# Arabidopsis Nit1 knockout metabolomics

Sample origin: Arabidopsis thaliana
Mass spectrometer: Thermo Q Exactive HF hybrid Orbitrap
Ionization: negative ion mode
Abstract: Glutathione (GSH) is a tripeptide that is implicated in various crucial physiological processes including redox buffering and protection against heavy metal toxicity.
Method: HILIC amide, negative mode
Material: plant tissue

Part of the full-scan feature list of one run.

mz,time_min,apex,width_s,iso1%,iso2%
133.050,6.47,1.8e6,13,6,-
161.045,6.47,1.5e6,11,6,-
473.203,6.47,5.4e5,3,19,-
666.245,6.47,3.7e5,2,-,-
325.078,6.47,3.5e5,12,10,-
355.104,6.47,2.9e5,3,19,-
71.012,6.48,2.9e5,6,-,-
214.880,6.48,5.6e5,6,-,-
264.088,6.49,1.1e6,4,15,-
252.147,6.49,4.4e5,2,-,-
432.101,6.49,2.7e5,3,-,-
91.002,6.50,2.0e6,12,3,-
369.083,6.51,1.6e6,3,19,-
162.838,6.51,4.1e5,5,-,-
236.005,6.52,1.9e6,14,8,2
187.860,6.52,1.0e6,6,-,-
255.019,6.52,1.0e6,14,29,-
189.857,6.52,7.0e5,6,-,-
279.027,6.52,4.7e5,6,-,-
112.984,6.52,2.8e5,16,-,-
404.069,6.53,6.9e5,2,15,-
132.867,6.53,5.3e5,2,-,-
442.129,6.53,4.8e5,2,19,-
310.068,6.53,3.0e5,2,-,-
546.177,6.54,8.5e5,2,-,-
172.842,6.54,3.6e5,2,-,-
179.840,6.54,3.6e5,2,-,-
181.837,6.54,3.0e5,2,-,-
255.822,6.55,2.2e6,3,-,-
257.819,6.55,2.0e6,3,-,-
153.868,6.55,1.1e6,3,-,-
205.839,6.55,9.2e5,2,-,-
71.012,6.55,7.8e5,4,-,-
201.802,6.55,7.5e5,3,-,-
414.116,6.55,7.1e5,2,-,-
259.816,6.55,6.8e5,3,-,-
155.865,6.55,6.2e5,4,-,-
261.055,6.55,5.1e5,2,-,-
193.815,6.55,4.5e5,2,-,-
252.008,6.55,4.0e5,2,-,-
172.061,6.55,3.7e5,2,-,-
343.067,6.55,3.7e5,3,-,-
543.148,6.55,2.8e5,1,-,-
134.894,6.56,4.0e6,2,-,-
129.018,6.56,3.2e6,2,-,-
387.097,6.56,1.8e6,2,17,32
285.062,6.56,1.8e6,2,-,-
354.156,6.56,1.7e6,3,19,-
371.099,6.56,1.4e6,3,21,-
85.028,6.56,1.2e6,5,-,-
214.996,6.56,1.1e6,4,-,-
224.064,6.56,1.1e6,4,-,-
100.932,6.56,9.3e5,11,-,-
214.072,6.56,7.9e5,4,-,-
207.836,6.56,7.5e5,2,-,-
283.049,6.56,7.1e5,2,-,-
226.983,6.56,6.2e5,4,-,-
87.780,6.56,6.2e5,2,-,-
245.007,6.56,6.1e5,2,-,-
160.039,6.56,6.0e5,2,-,-
307.061,6.56,5.6e5,2,-,-
310.034,6.56,5.4e5,2,-,-
416.123,6.56,5.2e5,2,-,-
274.057,6.56,4.9e5,2,-,-
256.046,6.56,4.5e5,2,-,-
279.051,6.56,4.5e5,2,-,-
233.030,6.56,4.4e5,5,-,-
441.180,6.56,4.2e5,2,-,-
395.174,6.56,4.0e5,2,-,-
380.146,6.56,3.9e5,2,-,-
116.927,6.56,3.8e5,18,-,-
395.146,6.56,3.8e5,1,-,-
291.036,6.56,3.7e5,2,-,-
550.063,6.56,3.4e5,1,-,-
500.157,6.56,3.3e5,2,53,-
354.119,6.56,3.1e5,1,-,-
87.781,6.56,3.0e5,2,-,-
315.885,6.56,2.9e5,3,-,-
283.086,6.56,2.9e5,2,-,-
221.045,6.56,2.9e5,1,-,-
125.872,6.56,2.7e5,2,-,-
149.023,6.56,2.7e5,2,-,-
345.156,6.56,2.7e5,2,-,-
717.219,6.56,7.9e5,3,38,43
175.024,6.59,3.3e6,2,6,-
317.101,6.59,3.2e6,2,10,28
471.151,6.59,3.1e6,2,25,-
215.032,6.59,2.3e6,3,6,-
228.037,6.59,1.8e6,5,-,-
123.026,6.59,1.3e6,3,-,-
548.178,6.59,6.7e5,3,38,-
123.029,6.59,6.2e5,3,-,-
135.894,6.59,6.0e5,8,-,-
609.147,6.59,6.0e5,2,33,-
496.097,6.59,5.9e5,2,-,-
250.094,6.59,5.7e5,3,-,-
70.945,6.59,5.3e5,2,-,-
321.109,6.59,4.5e5,2,-,-
236.929,6.59,3.4e5,2,-,-
349.187,6.59,3.4e5,2,-,-
395.192,6.59,3.0e5,1,-,-
159.844,6.59,2.8e5,2,-,-
228.009,6.59,2.8e5,4,-,-
399.202,6.59,2.7e5,2,-,-
263.023,6.59,3.7e6,2,9,-
273.075,6.59,1.7e6,2,-,-
195.052,6.59,1.6e6,6,12,-
92.927,6.59,1.2e6,2,-,-
196.044,6.59,1.1e6,6,14,-
80.974,6.59,9.6e5,2,-,-
179.107,6.59,6.3e5,6,-,-
72.942,6.59,5.8e5,2,-,-
275.072,6.59,5.5e5,2,-,-
227.061,6.59,3.5e5,4,-,-
128.891,6.59,2.9e5,2,-,-
445.209,6.59,2.8e5,2,-,-
179.038,6.59,2.8e5,3,-,-
367.094,6.60,1.3e6,5,-,-
223.097,6.60,1.1e6,5,15,-
477.260,6.60,2.8e5,2,-,-
373.081,6.61,1.3e6,3,14,20
70.945,6.61,1.1e6,4,-,-
163.024,6.61,9.4e5,5,-,-
220.028,6.61,7.9e5,3,-,-
82.971,6.61,5.4e5,5,-,-
103.002,6.61,4.0e5,5,-,-
132.922,6.61,3.8e5,4,-,-
385.114,6.61,2.9e5,2,-,-
80.974,6.62,1.2e6,3,-,-
411.188,6.63,2.8e5,3,-,-
389.124,6.64,3.7e5,3,18,-
731.198,6.64,3.5e5,2,-,-
229.119,6.64,2.7e5,2,-,-
96.968,6.65,1.2e6,5,-,-
176.074,6.65,1.0e6,2,-,-
353.172,6.65,8.2e5,3,-,-
132.044,6.65,7.5e5,2,-,-
441.117,6.65,6.9e5,2,-,-
185.031,6.65,6.8e5,3,-,-
219.014,6.65,6.4e5,6,-,-
274.084,6.65,6.1e5,2,-,-
551.178,6.65,6.0e5,2,31,-
341.124,6.65,5.7e5,2,-,-
183.015,6.65,5.4e5,6,-,-
274.108,6.65,4.4e5,2,-,-
192.069,6.65,4.1e5,2,-,-
96.921,6.65,4.0e5,3,-,-
349.187,6.65,3.4e5,2,-,-
185.022,6.65,3.0e5,5,-,-
233.025,6.65,2.9e5,2,-,-
429.214,6.65,2.9e5,2,-,-
395.193,6.65,2.7e5,3,-,-
129.018,6.66,4.5e6,3,5,-
164.835,6.66,4.2e6,3,-,-
111.008,6.66,4.0e6,3,6,-
117.018,6.66,4.0e6,2,-,-
175.024,6.66,4.0e6,2,4,-
208.934,6.66,3.0e6,2,-,-
92.927,6.66,2.9e6,3,-,-
183.029,6.66,2.6e6,2,-,-
109.028,6.66,2.6e6,2,-,-
775.188,6.66,2.3e6,2,44,34
71.013,6.66,2.2e6,3,-,-
112.987,6.66,2.2e6,6,5,-
94.924,6.66,2.2e6,3,-,-
210.931,6.66,1.9e6,2,-,-
289.129,6.66,1.9e6,2,17,-
136.891,6.66,1.6e6,8,-,-
355.104,6.66,1.5e6,2,21,-
85.028,6.66,1.5e6,3,-,-
366.096,6.66,1.4e6,2,-,-
277.068,6.66,1.4e6,2,-,-
369.096,6.66,1.3e6,2,-,-
172.007,6.66,1.3e6,2,-,-
182.031,6.66,1.2e6,2,-,-
145.013,6.66,1.2e6,5,-,-
405.078,6.66,1.2e6,1,-,-
214.996,6.66,1.2e6,3,-,-
403.161,6.66,1.2e6,2,-,-
204.030,6.66,1.1e6,2,-,-
447.151,6.66,1.1e6,2,-,-
335.135,6.66,1.1e6,2,-,-
120.011,6.66,1.1e6,2,-,-
100.932,6.66,9.7e5,5,-,-
108.901,6.66,9.6e5,3,-,-
338.089,6.66,9.5e5,2,-,-
354.156,6.66,9.4e5,2,24,-
110.898,6.66,9.3e5,2,-,-
226.012,6.66,8.8e5,3,-,-
188.092,6.66,8.7e5,2,-,-
158.846,6.66,8.6e5,3,-,-
147.029,6.66,8.5e5,4,-,-
252.008,6.66,8.2e5,2,-,-
277.123,6.66,8.2e5,2,-,-
115.002,6.66,7.8e5,7,-,-
139.039,6.66,7.5e5,2,-,-
87.007,6.66,7.4e5,6,-,-
217.029,6.66,7.4e5,6,-,-
406.077,6.66,7.3e5,2,-,-
341.088,6.66,7.0e5,2,-,-
181.017,6.66,6.9e5,3,-,-
265.065,6.66,6.9e5,2,-,-
313.045,6.66,6.8e5,2,-,-
245.043,6.66,6.5e5,3,-,-
368.094,6.66,6.3e5,2,-,-
216.051,6.66,6.2e5,2,-,-
112.039,6.66,6.1e5,3,-,-
156.846,6.66,6.0e5,5,-,-
319.031,6.66,5.8e5,2,-,-
190.035,6.66,5.7e5,2,-,-
133.013,6.66,5.7e5,3,-,-
239.092,6.66,5.3e5,2,-,-
245.007,6.66,5.2e5,3,-,-
194.905,6.66,5.2e5,2,-,-
154.849,6.66,5.0e5,5,-,-
369.083,6.66,5.0e5,2,-,-
170.832,6.66,4.8e5,3,-,-
165.040,6.66,4.4e5,3,-,-
288.908,6.66,4.2e5,2,-,-
245.067,6.66,4.2e5,2,-,-
300.157,6.66,4.1e5,1,-,-
351.156,6.66,4.0e5,3,-,-
216.993,6.66,3.7e5,4,-,-
242.103,6.66,3.5e5,2,-,-
328.055,6.66,3.4e5,1,-,-
146.045,6.66,3.4e5,2,-,-
239.067,6.66,3.4e5,1,-,-
200.056,6.66,3.3e5,2,-,-
503.250,6.66,3.3e5,1,-,-
241.047,6.66,3.2e5,5,-,-
82.953,6.66,3.2e5,5,-,-
189.076,6.66,3.2e5,2,-,-
331.051,6.66,3.0e5,4,-,-
457.245,6.66,3.0e5,2,-,-
215.103,6.66,2.9e5,2,-,-
132.945,6.66,2.9e5,2,-,-
168.835,6.66,2.8e5,3,-,-
221.030,6.66,3.4e6,2,7,31
345.083,6.66,2.7e6,2,19,-
263.117,6.66,2.5e6,3,14,29
100.003,6.66,2.2e6,4,-,-
259.083,6.66,1.5e6,2,-,-
101.023,6.66,1.4e6,4,-,-
149.045,6.66,1.3e6,2,-,-
71.265,6.66,1.3e6,3,-,-
408.079,6.66,1.2e6,2,-,-
108.021,6.66,1.2e6,3,-,-
72.992,6.66,1.2e6,4,-,-
311.071,6.66,1.2e6,2,-,-
153.868,6.66,1.2e6,5,-,-
548.178,6.66,1.0e6,2,37,-
535.146,6.66,9.8e5,4,30,-
231.064,6.66,7.9e5,2,-,-
71.266,6.66,7.5e5,3,-,-
203.056,6.66,7.3e5,3,-,-
378.157,6.66,7.3e5,2,-,-
517.183,6.66,6.9e5,3,-,-
83.013,6.66,6.5e5,3,-,-
152.010,6.66,6.4e5,3,-,-
125.023,6.66,4.9e5,3,-,-
337.141,6.66,4.9e5,2,-,-
166.832,6.66,4.9e5,2,-,-
113.023,6.66,4.7e5,3,-,-
312.073,6.66,4.6e5,1,-,-
419.110,6.66,4.6e5,3,-,-
309.083,6.66,4.3e5,4,-,-
73.028,6.66,4.0e5,3,-,-
267.982,6.66,3.9e5,3,-,-
377.146,6.66,3.6e5,3,-,-
291.036,6.66,3.0e5,2,-,-
257.819,6.67,1.6e6,4,-,-
259.816,6.67,6.7e5,4,-,-
263.077,6.67,6.0e5,3,-,-
540.140,6.67,3.8e5,2,-,-
221.903,6.67,2.8e5,2,-,-
571.131,6.68,3.3e6,2,29,-
91.002,6.68,1.7e6,3,-,-
480.119,6.68,1.7e6,2,22,-
255.822,6.68,1.6e6,4,-,-
631.153,6.68,1.0e6,2,28,-
477.089,6.69,2.7e6,3,19,-
348.058,6.69,2.4e6,3,16,-
231.931,6.69,5.5e5,3,-,-
445.904,6.69,4.0e5,3,-,-
459.079,6.69,3.6e5,3,-,-
453.213,6.69,3.3e5,4,-,-
447.900,6.69,3.2e5,3,-,-
201.802,6.69,1.0e6,4,-,-
207.836,6.69,9.5e5,2,-,-
205.839,6.69,8.0e5,4,-,-
155.865,6.69,6.9e5,5,-,-
358.995,6.69,5.6e5,2,-,-
499.219,6.69,5.3e5,3,26,-
181.837,6.69,4.2e5,2,-,-
179.840,6.69,3.8e5,2,-,-
301.073,6.69,3.8e5,2,-,-
154.998,6.69,3.5e5,5,-,-
444.115,6.69,3.1e5,2,-,-
125.872,6.69,2.7e5,2,-,-
134.894,6.70,3.0e6,2,-,-
337.104,6.70,1.9e6,2,16,-
110.898,6.70,1.1e6,2,-,-
135.920,6.70,5.4e5,2,-,-
353.172,6.70,5.3e5,2,22,-
162.939,6.70,3.2e5,1,-,-
133.050,6.71,2.4e6,2,5,-
141.066,6.72,4.4e6,2,7,-
91.002,6.72,1.9e6,6,-,-
118.930,6.72,8.1e5,2,-,-
61.987,6.72,4.0e6,6,-,-
219.014,6.72,5.6e5,3,-,-
463.049,6.72,5.3e5,2,15,-
170.038,6.72,4.6e5,2,5,-
286.854,6.72,2.8e5,3,-,-
129.962,6.73,3.5e5,2,-,-
377.045,6.73,3.0e5,2,25,-
253.002,6.73,2.8e5,3,13,6
203.082,6.75,2.1e6,2,11,-
287.044,6.75,1.1e6,2,13,8
327.130,6.75,3.9e5,3,13,-
124.990,6.75,1.8e6,3,-,-
130.962,6.75,4.6e5,2,-,-
143.045,6.75,4.3e5,1,-,-
248.033,6.76,4.4e6,3,12,7
233.078,6.76,7.4e5,3,8,-
415.956,6.76,4.1e5,3,15,18
331.995,6.76,3.7e5,3,-,-
128.952,6.77,4.1e5,3,-,-
378.204,6.78,4.2e5,3,29,-
499.219,6.79,3.7e5,3,33,-
453.213,6.79,3.7e5,3,25,-
128.986,6.80,8.9e5,2,-,-
343.107,6.80,7.0e5,3,14,-
339.109,6.83,4.8e5,3,17,-
377.065,6.83,2.7e5,3,12,-
91.002,6.84,1.6e6,4,-,-
130.962,6.84,1.3e6,5,-,-
128.985,6.85,1.3e6,5,-,-
128.930,6.85,8.4e5,6,-,-
128.951,6.85,6.4e5,8,-,-
130.086,6.87,1.1e6,2,-,-
214.048,6.89,4.2e5,3,-,-
478.088,6.89,5.6e5,3,22,-
562.050,6.89,3.5e5,2,-,-
128.556,6.89,2.7e5,4,-,-
632.729,6.90,3.1e6,6,-,-
130.962,6.90,1.9e6,7,-,-
716.691,6.90,1.4e6,6,-,-
468.801,6.90,5.0e5,8,-,-
549.771,6.90,5.0e5,6,-,-
299.884,6.90,3.3e5,8,-,-
128.953,6.91,1.6e6,9,-,-
128.986,6.91,1.4e6,1,-,-
800.652,6.91,7.2e5,6,22,74
128.949,6.91,3.7e5,2,-,-
634.727,6.92,1.6e6,6,11,24
74.220,6.92,4.0e5,8,-,-
550.765,6.92,2.7e6,6,8,19
718.689,6.92,7.7e5,5,13,27
384.839,6.92,6.0e5,8,-,-
633.732,6.92,2.9e5,3,-,-
297.886,6.94,1.5e6,8,-,-
300.878,6.94,5.4e5,8,-,-
383.845,6.94,3.4e5,6,-,-
352.104,6.97,8.8e5,2,21,2
91.002,6.97,1.7e6,14,-,-
220.047,6.98,5.0e5,2,-,-
480.185,6.98,2.7e5,2,21,-
61.987,6.98,1.8e6,4,-,-
101.023,6.98,3.4e5,2,-,-
162.059,7.00,2.8e5,2,-,-
351.156,7.02,7.6e5,4,19,3
181.071,7.02,8.7e5,3,8,1
325.108,7.02,3.4e5,3,11,-
327.130,7.03,7.7e5,3,13,2
389.113,7.03,5.0e5,2,17,-
89.023,7.03,4.7e5,2,-,-
277.119,7.03,4.1e5,3,15,-
130.086,7.05,2.0e6,1,10,1
341.124,7.05,3.3e5,3,18,-
61.987,7.06,2.3e6,3,-,-
214.048,7.06,9.6e5,3,9,7
351.177,7.06,7.1e5,3,18,-
129.018,7.06,3.9e5,5,-,-
130.086,7.07,3.3e6,2,6,-
61.987,7.09,3.1e6,5,-,-
128.034,7.09,2.4e6,8,-,-
112.984,7.09,6.1e5,6,-,-
351.069,7.09,3.6e5,3,13,5
313.093,7.09,3.0e5,3,15,-
158.045,7.10,3.0e6,6,-,-
266.088,7.10,2.1e6,8,10,-
119.034,7.10,1.5e6,5,-,-
220.082,7.10,1.1e6,7,9,-
219.014,7.10,9.5e5,12,-,-
89.023,7.10,7.1e5,7,-,-
352.104,7.13,1.2e6,4,17,3
189.040,7.13,2.6e6,3,8,1
330.120,7.13,1.8e6,5,16,2
99.008,7.13,6.0e5,11,5,-
